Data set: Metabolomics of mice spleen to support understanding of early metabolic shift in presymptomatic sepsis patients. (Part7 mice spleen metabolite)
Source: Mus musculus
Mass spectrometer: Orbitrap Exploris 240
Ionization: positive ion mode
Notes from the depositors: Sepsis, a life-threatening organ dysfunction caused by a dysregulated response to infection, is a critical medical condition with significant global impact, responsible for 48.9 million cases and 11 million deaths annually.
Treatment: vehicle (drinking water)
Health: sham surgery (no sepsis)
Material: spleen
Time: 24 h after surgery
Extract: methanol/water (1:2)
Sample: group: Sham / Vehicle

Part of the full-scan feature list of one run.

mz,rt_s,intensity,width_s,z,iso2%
279.102,493,1.4e7,3,1,2
251.070,493,3.3e6,3,1,-
325.143,496,5.5e6,3,1,-
223.064,497,4.8e6,3,-,-
601.374,500,2.3e6,3,2,-
557.348,501,3.4e6,3,2,-
579.361,501,2.7e6,4,2,-
513.322,502,3.7e6,3,2,-
491.309,502,3.6e6,3,2,-
535.335,502,3.5e6,3,2,-
327.078,502,2.8e6,3,1,-
469.296,502,2.7e6,4,2,-
700.427,503,2.3e6,3,1,-
87.080,503,2.5e7,3,-,-
345.275,505,3.4e6,3,1,-
101.096,505,5.2e6,4,-,-
87.080,506,2.4e7,5,-,-
324.274,509,2.9e6,3,1,-
101.096,510,5.0e6,7,-,-
343.296,510,3.9e6,3,1,-
87.080,511,2.4e7,5,-,-
299.162,511,3.5e6,3,1,-
161.096,511,3.2e6,3,1,-
277.180,511,2.9e6,3,1,-
302.305,518,4.1e6,3,1,-
245.175,520,6.3e6,3,1,-
115.039,520,4.5e6,3,1,-
171.102,520,2.9e6,3,1,-
87.080,521,2.4e7,3,-,-
249.185,527,3.3e6,4,1,-
72.081,528,5.2e6,30,-,-
430.346,529,2.3e8,3,1,4
842.659,529,7.9e7,3,1,16
87.080,529,3.0e7,10,-,-
377.299,529,2.5e7,3,1,4
825.632,529,2.0e7,3,1,16
847.614,529,1.2e7,3,1,18
435.302,529,1.2e7,4,1,4
359.288,529,6.9e6,3,1,-
395.309,529,5.2e6,3,1,3
